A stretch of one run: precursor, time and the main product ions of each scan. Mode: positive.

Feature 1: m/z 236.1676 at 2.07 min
104.043/1000|159.179/108|171.184/132|218.139/181|219.044/31

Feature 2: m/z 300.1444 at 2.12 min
117.093/179|214.159/100|240.247/134|240.982/235|255.246/188|258.844/212|264.306/138|272.177/221|282.267/728|283.137/1000

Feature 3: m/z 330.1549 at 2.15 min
145.096/381|186.006/825|207.077/323|258.179/456|270.116/459|272.234/263|307.206/196|312.108/995|313.226/1000|321.254/228

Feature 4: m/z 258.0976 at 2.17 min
80.110/89|186.177/102|198.178/236|199.029/94|215.178/94|217.051/429|221.991/188|239.231/188|240.168/555|241.150/1000

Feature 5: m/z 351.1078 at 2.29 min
115.094/155|163.117/462|164.123/376|171.120/594|191.090/380|192.096/1000|193.102/481|210.129/579|211.134/188|304.316/174

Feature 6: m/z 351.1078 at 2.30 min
171.085/189|192.135/81|210.121/1000|211.104/393|218.174/199|291.078/84|293.101/119|304.228/171|331.385/304|333.282/291

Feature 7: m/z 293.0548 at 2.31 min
197.033/396|215.047/1000|242.970/148|260.994/934|274.994/642

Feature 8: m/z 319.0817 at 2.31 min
110.065/1000|111.068/169|162.110/114|163.117/439|193.097/219|205.097/529|223.081/105|271.169/171|272.174/324|273.179/206

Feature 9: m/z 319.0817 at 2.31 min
163.171/353|193.141/231|259.091/199|271.229/451|272.194/718|273.157/302|299.108/615|300.171/820|301.187/1000|302.098/330

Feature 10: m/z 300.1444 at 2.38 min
114.107/28|171.174/29|239.979/51|256.203/20|257.247/44|265.178/22|272.239/77|283.131/1000

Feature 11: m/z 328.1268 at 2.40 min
89.103/125|114.122/144|133.089/462|134.049/239|177.172/148|178.085/195|283.224/148|296.054/128|310.202/376|311.127/1000

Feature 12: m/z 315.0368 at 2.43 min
219.075/38|255.162/60|282.958/1000|287.090/39|296.214/40|297.041/103|315.034/659

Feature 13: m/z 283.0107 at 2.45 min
89.091/618|133.067/1000|140.028/168|166.065/368|177.102/1000|195.113/176|221.173/114|223.054/455|239.215/175|265.142/256

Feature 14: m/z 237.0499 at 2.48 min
87.102/35|104.113/117|119.019/263|131.176/37|141.086/53|173.134/58|181.073/29|191.008/39|205.076/1000|219.133/234

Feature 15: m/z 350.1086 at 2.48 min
136.048/697|163.117/443|164.123/226|171.120/174|191.090/416|192.096/918|193.102/237|210.129/698|237.050/1000|304.316/184

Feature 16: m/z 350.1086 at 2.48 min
136.034/165|163.126/39|171.170/29|192.095/25|209.139/41|210.123/348|211.168/21|237.065/1000|331.326/106|332.318/118

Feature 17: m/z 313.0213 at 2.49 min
181.137/470|227.017/245|231.019/888|237.161/402|238.175/1000|253.137/729|269.028/736|280.190/261|281.193/913|295.191/451

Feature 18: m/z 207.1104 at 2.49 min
121.066/231|131.040/154|135.070/301|143.041/492|147.104/274|163.902/253|171.172/136|175.070/134|179.137/306|189.137/1000

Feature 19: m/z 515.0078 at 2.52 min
104.992/347|186.996/1000|268.999/498

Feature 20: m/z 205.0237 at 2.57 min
131.166/633|141.047/308|145.154/248|149.095/329|160.202/196|167.108/525|172.122/1000|173.164/248|187.146/375|188.093/862

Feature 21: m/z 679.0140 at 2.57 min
104.992/109|186.996/484|268.999/1000

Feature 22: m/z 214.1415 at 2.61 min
64.989/210|137.944/114|150.168/1000|153.185/219|155.182/294|164.137/139|168.031/151|171.057/137|195.096/278|196.183/860

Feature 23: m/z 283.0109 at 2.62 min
133.044/1000|177.137/928|195.161/325|208.159/414|219.086/218|223.106/666|239.102/380|251.172/285|265.138/642|266.146/274

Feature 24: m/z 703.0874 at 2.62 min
128.954/191|292.960/196|350.982/1000|383.008/90

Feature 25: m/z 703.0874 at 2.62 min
350.972/630|382.980/1000|538.927/447|620.936/606

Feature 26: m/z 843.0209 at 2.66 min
514.906/208|596.897/61|677.430/23|678.912/1000|760.908/399

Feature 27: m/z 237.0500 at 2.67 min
109.120/50|119.072/135|159.077/43|162.079/241|163.141/89|173.088/114|177.200/109|205.022/1000|209.257/89|219.211/379

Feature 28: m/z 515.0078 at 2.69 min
104.992/334|186.996/1000|268.999/478

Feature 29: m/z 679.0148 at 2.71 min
104.992/113|186.996/476|268.999/1000

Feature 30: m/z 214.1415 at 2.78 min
96.123/141|97.087/142|150.116/470|153.167/127|168.160/146|185.082/156|186.055/143|195.147/725|196.234/1000|197.123/192

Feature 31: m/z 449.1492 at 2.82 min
260.993/71|337.024/557|393.087/1000|449.148/121

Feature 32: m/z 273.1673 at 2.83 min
114.066/7|133.083/175|133.108/23|174.149/7|273.167/1000

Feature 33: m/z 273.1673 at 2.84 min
133.066/1000|134.059/36|213.159/33|226.228/21|227.265/404|241.165/54|255.248/759

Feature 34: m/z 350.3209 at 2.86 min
162.110/89|163.117/491|164.123/274|171.120/109|191.090/428|192.096/1000|193.102/323|210.129/718|303.309/150|304.315/234

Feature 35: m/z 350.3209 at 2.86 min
162.099/41|163.132/115|171.217/42|192.103/79|210.116/1000|211.105/53|303.334/133|304.352/163|331.327/277|332.304/381

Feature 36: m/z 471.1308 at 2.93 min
164.968/73|351.180/77|381.275/76|411.191/176|413.149/124|428.157/173|438.427/66|439.319/187|453.206/1000|454.222/332

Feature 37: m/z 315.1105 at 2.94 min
121.065/523|187.112/408|231.904/146|241.097/500|255.113/887|255.160/283|269.189/214|283.108/1000|297.185/463|315.110/572

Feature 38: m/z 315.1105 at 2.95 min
187.160/252|209.189/156|217.170/151|255.186/344|269.267/221|279.246/143|283.211/812|287.212/155|297.146/1000|298.249/143

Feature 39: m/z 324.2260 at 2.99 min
210.162/63|212.146/322|249.173/1000|254.078/422|256.234/118|263.280/59|291.175/242|292.163/51|306.169/133|307.160/183

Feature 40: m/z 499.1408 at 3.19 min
189.031/188|198.992/154|213.008/123|245.094/260|331.087/34|387.017/297|443.079/1000|499.142/109

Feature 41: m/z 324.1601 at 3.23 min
208.127/58|231.107/52|232.113/81|259.102/85|260.108/205|263.133/196|291.128/752|292.134/122|294.150/119|324.161/1000

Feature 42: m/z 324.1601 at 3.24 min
99.051/53|224.149/29|260.090/48|263.170/127|265.197/53|291.077/1000|292.191/130|294.124/109|306.284/156|307.180/80

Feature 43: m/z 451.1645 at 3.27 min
331.112/46|376.994/21|387.193/552|395.043/1000|395.773/26|433.098/464

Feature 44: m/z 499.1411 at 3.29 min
189.031/237|198.992/191|213.008/25|245.094/337|387.017/307|443.079/1000|499.142/87

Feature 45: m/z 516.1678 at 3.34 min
111.860/49|133.086/59|164.923/60|245.095/62|280.879/54|312.031/57|401.215/1000|430.047/59|443.080/220|499.143/70

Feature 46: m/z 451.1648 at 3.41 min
331.129/42|387.173/571|395.044/1000|395.824/27|433.122/447

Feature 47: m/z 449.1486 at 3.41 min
260.993/102|337.024/369|393.086/1000|449.150/211

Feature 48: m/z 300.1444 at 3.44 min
160.137/124|212.204/111|237.227/137|240.208/192|241.032/122|257.186/127|264.293/111|268.130/421|282.172/1000|283.227/384

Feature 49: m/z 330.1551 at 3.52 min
168.081/239|186.114/332|207.201/204|267.241/280|268.288/176|270.211/502|271.117/227|298.104/180|312.195/1000|313.152/906

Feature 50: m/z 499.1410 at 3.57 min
189.031/246|198.992/196|245.094/346|387.017/324|443.079/1000|499.142/86

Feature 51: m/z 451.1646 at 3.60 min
331.143/44|387.184/529|395.094/1000|395.709/29|433.161/417

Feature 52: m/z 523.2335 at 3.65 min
211.159/29|239.244/31|403.309/40|438.119/39|463.136/188|465.216/1000|487.164/35|491.254/53|492.979/32|505.155/71

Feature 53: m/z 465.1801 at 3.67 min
331.147/42|377.091/30|387.201/620|408.326/27|409.140/385|433.178/1000

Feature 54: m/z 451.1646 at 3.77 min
331.087/39|376.967/22|387.158/517|395.033/1000|433.105/395

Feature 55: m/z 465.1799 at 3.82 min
331.115/46|377.044/27|387.141/653|409.068/325|433.100/1000|433.780/39

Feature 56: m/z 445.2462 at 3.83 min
133.086/48|165.092/40|253.195/309|271.206/1000|278.221/41|287.161/31|315.181/56|316.183/104|409.273/37|445.252/96

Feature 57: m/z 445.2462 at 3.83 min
253.142/62|271.144/1000|385.079/40|387.230/43|399.220/169|400.275/25|409.304/53|427.211/688|428.280/958|429.083/114

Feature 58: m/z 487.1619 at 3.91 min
393.258/99|405.246/89|426.184/83|427.168/111|429.270/69|430.084/105|431.118/1000|439.897/745|469.263/297|482.088/129

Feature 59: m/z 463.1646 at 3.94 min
275.008/169|351.040/197|407.102/1000|463.168/601

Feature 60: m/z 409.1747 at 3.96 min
117.010/6|313.120/19|321.029/6|331.131/125|377.091/123|391.108/6|409.175/1000

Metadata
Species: Homo sapiens
Instrument: LTQ Velos ETD
Preparation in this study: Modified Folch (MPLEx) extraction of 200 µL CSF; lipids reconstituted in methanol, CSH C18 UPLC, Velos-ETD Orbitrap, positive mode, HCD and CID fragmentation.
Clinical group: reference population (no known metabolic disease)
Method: lipidomics LC-MS/MS positive mode
Material: cerebrospinal fluid
Title: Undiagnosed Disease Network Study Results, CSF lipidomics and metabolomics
